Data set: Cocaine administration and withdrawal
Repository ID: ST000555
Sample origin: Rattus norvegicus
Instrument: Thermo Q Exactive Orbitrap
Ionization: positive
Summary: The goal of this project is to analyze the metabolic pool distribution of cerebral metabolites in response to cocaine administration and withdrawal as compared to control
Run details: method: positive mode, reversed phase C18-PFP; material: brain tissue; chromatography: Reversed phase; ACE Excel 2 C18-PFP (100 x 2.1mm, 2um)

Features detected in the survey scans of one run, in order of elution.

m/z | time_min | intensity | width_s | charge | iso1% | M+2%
268.2 | 3.63 | 3.1e4 | 5 | - | - | -
345.3 | 3.63 | 3.0e4 | 3 | - | - | -
158.2 | 3.63 | 2.9e4 | 6 | - | - | -
834.9 | 3.64 | 6.2e4 | 3 | - | - | -
797.8 | 3.64 | 4.9e4 | 2 | - | - | -
394.2 | 3.64 | 4.0e4 | 3 | - | - | -
141.2 | 3.64 | 3.2e4 | 6 | - | - | -
910.3 | 3.64 | 2.7e4 | 5 | - | - | -
901.2 | 3.65 | 6.7e4 | 4 | - | - | -
220.1 | 3.65 | 6.4e4 | 3 | - | - | -
403.7 | 3.65 | 5.3e4 | 3 | 1 | 34 | -
935.9 | 3.65 | 3.8e4 | 5 | - | - | -
805.7 | 3.65 | 2.8e4 | 4 | - | - | -
392.7 | 3.65 | 1.0e5 | 2 | - | - | -
460.4 | 3.65 | 6.7e4 | 2 | 1 | 20 | -
721.5 | 3.65 | 4.0e4 | 2 | - | - | -
784.5 | 3.65 | 3.9e4 | 3 | 1 | 49 | -
797.4 | 3.65 | 3.8e4 | 3 | - | - | -
384.3 | 3.65 | 3.6e4 | 2 | - | - | -
103.2 | 3.66 | 5.4e4 | 79 | - | - | -
540.8 | 3.66 | 4.3e4 | 4 | - | - | -
176.1 | 3.66 | 3.0e4 | 13 | - | - | -
144.3 | 3.66 | 3.0e4 | 20 | - | - | -
120.2 | 3.66 | 2.8e4 | 13 | - | - | -
909.3 | 3.66 | 2.8e4 | 2 | - | - | -
917.7 | 3.66 | 2.6e4 | 4 | - | - | -
540.4 | 3.67 | 4.3e4 | 3 | - | - | -
313.8 | 3.67 | 3.7e4 | 3 | - | - | -
121.2 | 3.67 | 3.7e4 | 11 | - | - | -
787.3 | 3.67 | 3.7e4 | 3 | - | - | -
312.7 | 3.68 | 9.7e4 | 3 | - | - | -
417.0 | 3.68 | 4.4e4 | 2 | - | - | -
190.1 | 3.68 | 4.3e4 | 4 | - | - | -
290.0 | 3.68 | 4.3e4 | 4 | - | - | -
396.0 | 3.68 | 4.3e4 | 2 | - | - | -
399.0 | 3.68 | 3.8e4 | 2 | - | - | -
431.9 | 3.68 | 3.6e4 | 2 | - | - | -
318.1 | 3.68 | 3.5e4 | 4 | - | - | -
408.1 | 3.68 | 3.4e4 | 3 | - | - | -
556.8 | 3.68 | 3.3e4 | 2 | - | - | -
387.2 | 3.68 | 3.1e4 | 3 | - | - | -
364.2 | 3.68 | 2.9e4 | 3 | - | - | -
787.7 | 3.68 | 2.8e4 | 4 | - | - | -
909.8 | 3.68 | 2.6e4 | 5 | - | - | -
429.9 | 3.69 | 1.1e5 | 2 | - | - | -
395.1 | 3.69 | 7.4e4 | 2 | - | - | -
476.2 | 3.69 | 7.4e4 | 2 | - | - | -
430.9 | 3.69 | 7.4e4 | 2 | - | - | -
477.3 | 3.69 | 7.2e4 | 2 | 1 | 34 | -
400.0 | 3.69 | 6.4e4 | 2 | - | - | -
363.2 | 3.69 | 5.0e4 | 3 | - | - | -
409.1 | 3.69 | 4.2e4 | 2 | - | - | -
466.7 | 3.69 | 3.9e4 | 3 | - | - | -
373.2 | 3.69 | 3.0e4 | 3 | - | - | -
558.7 | 3.69 | 3.0e4 | 2 | - | - | -
320.1 | 3.69 | 3.0e4 | 3 | - | - | -
393.3 | 3.69 | 2.9e4 | 3 | - | - | -
410.1 | 3.69 | 2.7e4 | 2 | - | - | -
359.2 | 3.70 | 7.1e4 | 3 | - | - | -
416.1 | 3.70 | 6.2e4 | 3 | - | - | -
321.0 | 3.70 | 6.0e4 | 2 | - | - | -
407.1 | 3.70 | 5.1e4 | 2 | - | - | -
557.6 | 3.70 | 4.2e4 | 2 | - | - | -
394.2 | 3.70 | 4.1e4 | 3 | - | - | -
321.7 | 3.70 | 3.6e4 | 4 | - | - | -
429.3 | 3.70 | 3.2e4 | 4 | - | - | -
490.0 | 3.70 | 3.2e4 | 2 | 1 | 34 | -
411.1 | 3.70 | 3.2e4 | 2 | 1 | 44 | -
319.0 | 3.70 | 2.8e4 | 3 | - | - | -
414.7 | 3.70 | 7.9e4 | 3 | - | - | -
315.8 | 3.70 | 3.6e4 | 5 | - | - | -
297.2 | 3.70 | 3.3e4 | 2 | - | - | -
315.0 | 3.70 | 3.1e4 | 5 | - | - | -
272.0 | 3.70 | 3.0e4 | 5 | - | - | -
341.2 | 3.70 | 2.8e4 | 4 | - | - | -
443.9 | 3.70 | 2.7e4 | 4 | - | - | -
378.0 | 3.71 | 9.8e4 | 2 | - | - | -
415.2 | 3.71 | 9.0e4 | 4 | - | - | -
377.1 | 3.71 | 8.1e4 | 3 | - | - | -
361.2 | 3.71 | 6.7e4 | 3 | - | - | -
406.3 | 3.71 | 6.4e4 | 2 | - | - | -
482.5 | 3.71 | 5.5e4 | 2 | - | - | -
828.4 | 3.71 | 4.9e4 | 2 | 1 | 45 | -
379.0 | 3.71 | 4.7e4 | 2 | 1 | 28 | -
345.3 | 3.71 | 4.5e4 | 2 | - | - | -
425.8 | 3.71 | 4.4e4 | 2 | 1 | 38 | -
360.2 | 3.71 | 3.9e4 | 4 | - | - | -
346.2 | 3.71 | 3.3e4 | 3 | - | - | -
376.1 | 3.72 | 6.3e4 | 2 | - | - | -
562.5 | 3.72 | 6.0e4 | 3 | - | - | -
185.2 | 3.72 | 1.0e5 | 6 | - | - | -
881.0 | 3.72 | 4.2e4 | 2 | 1 | 62 | -
933.4 | 3.72 | 2.6e4 | 3 | - | - | -
179.4 | 3.73 | 8.2e4 | 4 | - | - | -
250.1 | 3.73 | 3.7e4 | 3 | - | - | -
375.1 | 3.73 | 3.6e4 | 3 | - | - | -
874.2 | 3.74 | 1.1e5 | 3 | - | - | -
749.5 | 3.74 | 3.5e4 | 3 | 1 | 40 | -
710.4 | 3.74 | 2.8e4 | 4 | - | - | -
295.1 | 3.74 | 2.7e4 | 3 | - | - | -
874.8 | 3.74 | 7.2e4 | 3 | - | - | -
852.3 | 3.74 | 6.3e4 | 4 | - | - | -
852.6 | 3.75 | 7.4e4 | 4 | 1 | 19 | -
438.3 | 3.75 | 5.4e4 | 2 | - | - | -
504.4 | 3.75 | 3.3e4 | 2 | - | - | -
584.3 | 3.76 | 4.7e4 | 5 | 1 | 51 | -
436.7 | 3.76 | 7.9e4 | 2 | - | - | -
447.8 | 3.76 | 6.3e4 | 2 | 1 | 40 | 16
428.3 | 3.76 | 5.5e4 | 2 | - | - | -
446.0 | 3.77 | 7.8e4 | 3 | - | - | -
230.1 | 3.77 | 7.7e4 | 4 | - | - | -
849.0 | 3.77 | 7.2e4 | 2 | - | - | -
606.3 | 3.77 | 3.4e4 | 2 | - | - | -
231.1 | 3.77 | 2.6e4 | 4 | - | - | -
193.2 | 3.78 | 6.1e4 | 4 | - | - | -
165.1 | 3.78 | 8.6e4 | 4 | - | - | -
216.2 | 3.78 | 4.0e4 | 9 | - | - | -
272.1 | 3.78 | 3.7e4 | 3 | - | - | -
606.6 | 3.79 | 5.9e4 | 2 | 1 | 32 | 27
340.3 | 3.79 | 4.2e4 | 3 | - | - | -
228.1 | 3.79 | 4.2e4 | 3 | - | - | -
271.3 | 3.79 | 3.4e4 | 5 | - | - | -
89.3 | 3.79 | 3.3e4 | 16 | - | - | -
875.9 | 3.80 | 3.6e4 | 3 | - | - | -
930.8 | 3.80 | 3.0e4 | 2 | - | - | -
859.5 | 3.80 | 3.0e4 | 6 | - | - | -
877.3 | 3.80 | 2.8e4 | 4 | 1 | 46 | -
895.3 | 3.80 | 2.6e4 | 7 | 1 | 79 | -
875.3 | 3.80 | 4.0e4 | 4 | 1 | 75 | -
864.8 | 3.80 | 3.4e4 | 6 | - | - | -
878.6 | 3.80 | 3.1e4 | 2 | 1 | 79 | -
526.5 | 3.80 | 2.9e4 | 6 | - | - | -
868.9 | 3.80 | 2.8e4 | 3 | - | - | -
744.3 | 3.80 | 2.6e4 | 2 | - | - | -
857.5 | 3.81 | 9.2e4 | 3 | 1 | 45 | -
952.8 | 3.81 | 8.8e4 | 3 | - | - | -
779.6 | 3.81 | 8.1e4 | 3 | - | - | -
458.9 | 3.81 | 8.0e4 | 2 | 1 | 46 | -
873.1 | 3.81 | 6.0e4 | 3 | 1 | 84 | -
351.0 | 3.81 | 4.9e4 | 3 | - | - | -
871.7 | 3.81 | 4.6e4 | 4 | - | - | -
819.2 | 3.81 | 4.5e4 | 2 | - | - | -
450.3 | 3.81 | 3.7e4 | 2 | - | - | -
888.7 | 3.81 | 3.1e4 | 6 | - | - | -
386.2 | 3.81 | 3.1e4 | 5 | - | - | -
885.4 | 3.81 | 2.8e4 | 5 | - | - | -
821.4 | 3.81 | 2.8e4 | 2 | - | - | -
356.2 | 3.81 | 2.6e4 | 2 | - | - | -
317.2 | 3.82 | 6.0e4 | 3 | - | - | -
470.0 | 3.82 | 5.0e4 | 2 | - | - | -
316.3 | 3.82 | 3.7e4 | 4 | - | - | -
189.1 | 3.82 | 3.6e4 | 4 | - | - | -
930.3 | 3.82 | 3.2e4 | 3 | - | - | -
899.2 | 3.82 | 2.8e4 | 3 | - | - | -
451.1 | 3.82 | 2.6e4 | 2 | - | - | -
725.2 | 3.82 | 5.2e4 | 1 | - | - | -
333.2 | 3.83 | 8.1e4 | 2 | - | - | -
206.2 | 3.83 | 6.9e4 | 4 | - | - | -
208.1 | 3.83 | 4.4e4 | 2 | - | - | -
157.2 | 3.83 | 3.6e4 | 7 | - | - | -
92.4 | 3.83 | 3.0e4 | 2 | - | - | -
903.2 | 3.83 | 2.7e4 | 3 | - | - | -
724.9 | 3.84 | 5.1e4 | 2 | 1 | 59 | -
966.5 | 3.84 | 3.0e4 | 6 | - | - | -
886.7 | 3.84 | 3.0e4 | 3 | - | - | -
628.2 | 3.84 | 6.9e4 | 3 | 1 | 54 | -
620.1 | 3.84 | 6.7e4 | 3 | - | - | -
404.1 | 3.84 | 4.8e4 | 3 | - | - | -
548.4 | 3.84 | 3.3e4 | 3 | - | - | -
635.7 | 3.84 | 2.9e4 | 2 | - | - | -
951.1 | 3.84 | 2.8e4 | 3 | - | - | -
957.6 | 3.84 | 2.8e4 | 4 | - | - | -
970.4 | 3.84 | 2.7e4 | 4 | - | - | -
622.0 | 3.84 | 2.6e4 | 2 | - | - | -
484.6 | 3.84 | 2.6e4 | 3 | - | - | -
625.0 | 3.85 | 9.5e4 | 2 | - | - | -
627.0 | 3.85 | 8.9e4 | 2 | - | - | -
401.1 | 3.85 | 8.9e4 | 3 | - | - | -
626.0 | 3.85 | 8.5e4 | 2 | - | - | -
402.1 | 3.85 | 7.6e4 | 3 | - | - | -
480.8 | 3.85 | 6.7e4 | 3 | - | - | -
325.3 | 3.85 | 5.7e4 | 3 | - | - | -
925.6 | 3.85 | 5.1e4 | 3 | 1 | 69 | -
403.2 | 3.85 | 4.8e4 | 3 | - | - | -
482.3 | 3.85 | 4.7e4 | 3 | 1 | 50 | -
656.3 | 3.85 | 4.7e4 | 2 | - | - | -
921.4 | 3.85 | 4.3e4 | 3 | 1 | 90 | -
657.0 | 3.85 | 3.7e4 | 5 | 1 | 44 | -
920.0 | 3.85 | 3.4e4 | 4 | - | - | -
631.4 | 3.85 | 3.3e4 | 2 | - | - | -
411.2 | 3.85 | 3.2e4 | 3 | - | - | -
622.8 | 3.85 | 3.2e4 | 3 | - | - | -
392.0 | 3.85 | 3.2e4 | 3 | - | - | -
920.6 | 3.85 | 3.1e4 | 4 | - | - | -
481.5 | 3.85 | 2.9e4 | 3 | - | - | -
497.9 | 3.85 | 2.8e4 | 2 | - | - | -
406.1 | 3.85 | 2.7e4 | 3 | - | - | -
418.1 | 3.85 | 2.7e4 | 4 | - | - | -
960.7 | 3.85 | 2.7e4 | 3 | 1 | 57 | -
329.3 | 3.85 | 2.7e4 | 8 | - | - | -
387.2 | 3.85 | 2.6e4 | 3 | - | - | -
472.2 | 3.86 | 5.6e4 | 3 | - | - | -
971.1 | 3.86 | 5.5e4 | 2 | - | - | -
980.7 | 3.86 | 5.0e4 | 3 | - | - | -
496.5 | 3.86 | 5.0e4 | 3 | - | - | -
925.3 | 3.86 | 4.7e4 | 3 | - | - | -
410.2 | 3.86 | 4.3e4 | 3 | - | - | -
412.2 | 3.86 | 4.0e4 | 3 | - | - | -
391.1 | 3.86 | 3.8e4 | 3 | - | - | -
405.1 | 3.86 | 3.7e4 | 3 | - | - | -
433.2 | 3.86 | 3.6e4 | 3 | - | - | -
976.4 | 3.86 | 3.4e4 | 2 | - | - | -
400.2 | 3.86 | 3.3e4 | 2 | - | - | -
918.9 | 3.86 | 3.3e4 | 3 | - | - | -
651.3 | 3.86 | 3.3e4 | 3 | - | - | -
490.0 | 3.87 | 9.7e4 | 3 | - | - | -
491.8 | 3.87 | 4.0e4 | 3 | - | - | -
740.7 | 3.87 | 3.1e4 | 4 | - | - | -
336.2 | 3.87 | 2.7e4 | 6 | - | - | -
173.1 | 3.87 | 9.2e4 | 52 | - | - | -
650.5 | 3.87 | 4.6e4 | 5 | - | - | -
190.1 | 3.88 | 3.3e4 | 5 | - | - | -
736.1 | 3.88 | 2.6e4 | 2 | - | - | -
164.1 | 3.89 | 7.3e4 | 8 | - | - | -
99.1 | 3.89 | 2.8e4 | 99 | - | - | -
146.3 | 3.90 | 6.8e4 | 8 | - | - | -
514.0 | 3.90 | 5.1e4 | 2 | - | - | -
504.2 | 3.90 | 5.0e4 | 2 | 1 | 41 | -
494.2 | 3.90 | 4.6e4 | 3 | 1 | 46 | -
810.5 | 3.90 | 4.1e4 | 4 | - | - | -
985.5 | 3.90 | 3.5e4 | 3 | - | - | -
975.9 | 3.91 | 8.2e4 | 3 | 1 | 64 | -
502.9 | 3.91 | 7.4e4 | 2 | - | - | -
642.1 | 3.91 | 3.6e4 | 5 | - | - | -
983.5 | 3.91 | 3.5e4 | 3 | 1 | 92 | -
284.0 | 3.91 | 3.2e4 | 3 | - | - | -
813.4 | 3.91 | 3.0e4 | 5 | 1 | 46 | -
981.5 | 3.91 | 3.0e4 | 7 | 1 | 68 | -
86.5 | 3.91 | 2.9e4 | 7 | - | - | -
827.6 | 3.91 | 2.8e4 | 3 | 1 | 74 | -
274.1 | 3.91 | 2.8e4 | 3 | - | - | -
211.3 | 3.91 | 6.3e4 | 3 | - | - | -
217.1 | 3.91 | 6.2e4 | 6 | - | - | -
191.2 | 3.91 | 5.7e4 | 8 | - | - | -
177.1 | 3.91 | 5.5e4 | 14 | - | - | -
159.2 | 3.91 | 5.1e4 | 3 | - | - | -
964.7 | 3.91 | 4.4e4 | 3 | - | - | -
811.3 | 3.91 | 3.7e4 | 2 | - | - | -
978.9 | 3.91 | 3.6e4 | 4 | - | - | -
642.5 | 3.91 | 3.2e4 | 3 | - | - | -
694.6 | 3.91 | 3.0e4 | 6 | - | - | -
673.3 | 3.91 | 2.9e4 | 5 | - | - | -
962.2 | 3.91 | 2.7e4 | 2 | - | - | -
984.2 | 3.91 | 2.6e4 | 3 | - | - | -
292.9 | 3.92 | 6.1e4 | 2 | - | - | -
294.2 | 3.92 | 6.0e4 | 3 | - | - | -
101.2 | 3.92 | 3.9e4 | 39 | - | - | -
912.6 | 3.92 | 3.5e4 | 4 | - | - | -
672.4 | 3.92 | 3.4e4 | 7 | - | - | -
872.1 | 3.92 | 3.0e4 | 3 | - | - | -
855.5 | 3.93 | 4.2e4 | 3 | 1 | 85 | -
148.1 | 3.93 | 3.7e4 | 26 | - | - | -
998.4 | 3.93 | 2.8e4 | 3 | - | - | -
901.7 | 3.93 | 2.7e4 | 3 | 1 | 89 | -
851.7 | 3.93 | 2.6e4 | 2 | - | - | -
317.2 | 3.94 | 4.6e4 | 2 | - | - | -
813.9 | 3.94 | 4.4e4 | 3 | - | - | -
823.3 | 3.94 | 4.2e4 | 3 | - | - | -
835.4 | 3.94 | 4.1e4 | 2 | - | - | -
318.2 | 3.94 | 3.9e4 | 3 | - | - | -
807.5 | 3.94 | 3.2e4 | 2 | - | - | -
822.7 | 3.94 | 3.0e4 | 4 | - | - | -
853.4 | 3.94 | 2.8e4 | 4 | - | - | -
817.3 | 3.94 | 2.8e4 | 7 | - | - | -
825.8 | 3.94 | 2.7e4 | 6 | - | - | -
516.4 | 3.94 | 5.4e4 | 2 | - | - | -
524.8 | 3.94 | 5.4e4 | 2 | - | - | -
525.5 | 3.94 | 4.4e4 | 2 | - | - | -
841.5 | 3.94 | 4.3e4 | 2 | - | - | -
842.2 | 3.94 | 4.3e4 | 3 | - | - | -
836.3 | 3.94 | 4.1e4 | 2 | 1 | 84 | -
824.1 | 3.94 | 3.7e4 | 2 | - | - | -
225.2 | 3.94 | 3.7e4 | 6 | - | - | -
905.1 | 3.94 | 3.6e4 | 4 | - | - | -
854.5 | 3.94 | 3.2e4 | 3 | - | - | -
837.2 | 3.94 | 3.1e4 | 2 | - | - | -
203.1 | 3.95 | 7.8e4 | 4 | - | - | -
305.1 | 3.95 | 5.1e4 | 2 | - | - | -
536.0 | 3.95 | 4.0e4 | 2 | - | - | -
526.4 | 3.95 | 3.7e4 | 3 | - | - | -
773.0 | 3.95 | 3.2e4 | 2 | - | - | -
770.4 | 3.95 | 3.1e4 | 4 | - | - | -
958.0 | 3.95 | 2.6e4 | 7 | - | - | -
792.1 | 3.96 | 2.8e4 | 3 | - | - | -
859.0 | 3.96 | 2.6e4 | 3 | - | - | -
771.4 | 3.96 | 4.4e4 | 3 | - | - | -
716.4 | 3.96 | 2.6e4 | 2 | 1 | 43 | -
242.0 | 3.97 | 4.6e4 | 2 | - | - | -
766.8 | 3.97 | 3.7e4 | 2 | - | - | -
538.4 | 3.98 | 4.9e4 | 2 | 1 | 46 | -
428.3 | 3.98 | 2.9e4 | 3 | - | - | -
876.0 | 3.98 | 2.7e4 | 3 | - | - | -
546.9 | 3.98 | 7.8e4 | 2 | - | - | -
558.0 | 3.98 | 4.4e4 | 2 | - | - | -
548.3 | 3.98 | 3.3e4 | 3 | - | - | -
556.1 | 3.99 | 9.2e4 | 2 | - | - | -
782.9 | 3.99 | 4.9e4 | 3 | - | - | -
298.2 | 3.99 | 4.8e4 | 3 | - | - | -
873.0 | 3.99 | 4.2e4 | 3 | 1 | 52 | -
299.2 | 3.99 | 3.5e4 | 3 | - | - | -
878.4 | 3.99 | 2.6e4 | 6 | - | - | -
786.0 | 4.00 | 1.0e5 | 2 | 1 | 69 | -
775.6 | 4.00 | 7.9e4 | 3 | - | - | -
774.5 | 4.00 | 6.3e4 | 5 | - | - | -
767.9 | 4.00 | 6.2e4 | 3 | - | - | -
315.0 | 4.00 | 3.8e4 | 2 | - | - | -
777.2 | 4.00 | 2.7e4 | 4 | - | - | -
795.1 | 4.00 | 2.7e4 | 3 | 1 | 64 | -
788.9 | 4.01 | 4.9e4 | 3 | - | - | -
791.0 | 4.01 | 4.4e4 | 3 | - | - | -
803.0 | 4.01 | 4.3e4 | 3 | - | - | -
918.1 | 4.01 | 3.1e4 | 4 | 1 | 67 | -
913.5 | 4.01 | 2.9e4 | 3 | - | - | -
936.6 | 4.01 | 7.1e4 | 3 | - | - | -
773.5 | 4.01 | 7.0e4 | 4 | - | - | -
155.1 | 4.01 | 5.0e4 | 71 | - | - | -
978.6 | 4.01 | 3.6e4 | 4 | 1 | 81 | -
981.0 | 4.01 | 3.6e4 | 2 | 1 | 69 | -
969.1 | 4.01 | 3.5e4 | 4 | - | - | -
781.4 | 4.01 | 3.3e4 | 5 | - | - | -
972.1 | 4.01 | 3.2e4 | 5 | - | - | -
987.9 | 4.01 | 2.6e4 | 8 | - | - | -
951.4 | 4.02 | 5.4e4 | 3 | - | - | -
560.5 | 4.02 | 4.9e4 | 2 | - | - | -
579.9 | 4.02 | 4.1e4 | 2 | - | - | -
570.3 | 4.02 | 3.6e4 | 3 | 1 | 46 | -
970.5 | 4.02 | 3.1e4 | 6 | - | - | -
764.4 | 4.02 | 2.6e4 | 5 | - | - | -
334.3 | 4.02 | 2.6e4 | 4 | - | - | -
916.9 | 4.03 | 6.0e4 | 3 | 1 | 47 | -
959.9 | 4.03 | 4.3e4 | 3 | - | - | -
952.9 | 4.03 | 3.8e4 | 4 | 1 | 66 | -
391.1 | 4.03 | 3.5e4 | 3 | - | - | -
968.1 | 4.03 | 3.4e4 | 3 | - | - | -
905.6 | 4.03 | 2.8e4 | 4 | - | - | -
990.3 | 4.03 | 2.7e4 | 2 | - | - | -
374.0 | 4.03 | 2.6e4 | 3 | - | - | -
972.8 | 4.03 | 3.9e4 | 3 | - | - | -
939.9 | 4.04 | 3.6e4 | 4 | 1 | 59 | -
934.3 | 4.04 | 3.6e4 | 4 | 1 | 92 | -
730.2 | 4.04 | 3.2e4 | 3 | - | - | -
946.3 | 4.04 | 2.7e4 | 3 | - | - | -
582.3 | 4.05 | 4.0e4 | 3 | - | - | -
591.6 | 4.05 | 3.8e4 | 3 | - | - | -
590.7 | 4.05 | 3.3e4 | 3 | - | - | -
592.5 | 4.05 | 3.0e4 | 3 | 1 | 48 | -
931.4 | 4.05 | 2.6e4 | 5 | - | - | -
405.8 | 4.06 | 7.8e4 | 2 | - | - | -
907.4 | 4.06 | 5.8e4 | 3 | - | - | -
948.8 | 4.06 | 4.1e4 | 3 | - | - | -
407.3 | 4.06 | 3.5e4 | 3 | - | - | -
363.1 | 4.06 | 2.7e4 | 3 | - | - | -
161.1 | 4.06 | 8.4e4 | 5 | - | - | -
129.2 | 4.06 | 8.2e4 | 3 | - | - | -
86.6 | 4.06 | 3.3e4 | 3 | - | - | -
300.2 | 4.07 | 4.9e4 | 3 | - | - | -
302.1 | 4.07 | 3.4e4 | 4 | - | - | -
420.4 | 4.08 | 9.4e4 | 2 | - | - | -
194.2 | 4.08 | 6.5e4 | 4 | - | - | -
422.3 | 4.08 | 4.9e4 | 2 | - | - | -
612.9 | 4.08 | 4.4e4 | 3 | - | - | -
403.4 | 4.08 | 3.1e4 | 2 | 1 | 35 | -
623.9 | 4.08 | 3.0e4 | 2 | - | - | -
614.6 | 4.08 | 2.9e4 | 4 | - | - | -
604.4 | 4.08 | 2.9e4 | 2 | - | - | -
848.1 | 4.09 | 5.8e4 | 2 | - | - | -
834.6 | 4.09 | 3.7e4 | 5 | 1 | 73 | -
751.0 | 4.09 | 3.2e4 | 4 | - | - | -
863.5 | 4.09 | 3.1e4 | 3 | - | - | -
822.3 | 4.09 | 3.0e4 | 3 | - | - | -
817.5 | 4.09 | 2.6e4 | 5 | - | - | -
848.6 | 4.10 | 6.6e4 | 4 | - | - | -
975.0 | 4.10 | 6.0e4 | 9 | - | - | -
326.1 | 4.10 | 4.4e4 | 4 | - | - | -
861.9 | 4.10 | 4.2e4 | 3 | - | - | -
744.9 | 4.10 | 3.6e4 | 2 | - | - | -
956.4 | 4.10 | 3.3e4 | 3 | - | - | -
926.4 | 4.10 | 2.9e4 | 4 | 1 | 86 | -
921.3 | 4.10 | 2.7e4 | 2 | 1 | 67 | -
906.4 | 4.10 | 2.6e4 | 4 | - | - | -
812.9 | 4.11 | 8.7e4 | 3 | 1 | 63 | -
750.8 | 4.11 | 7.0e4 | 4 | 1 | 40 | -
913.8 | 4.11 | 6.5e4 | 4 | - | - | -
858.4 | 4.11 | 5.1e4 | 3 | 1 | 69 | -
955.9 | 4.11 | 4.2e4 | 4 | - | - | -
331.3 | 4.11 | 3.5e4 | 7 | - | - | -
844.5 | 4.11 | 3.3e4 | 5 | 1 | 82 | -
888.3 | 4.11 | 3.1e4 | 4 | - | - | -
278.1 | 4.11 | 3.0e4 | 3 | - | - | -
636.5 | 4.11 | 3.0e4 | 2 | - | - | -
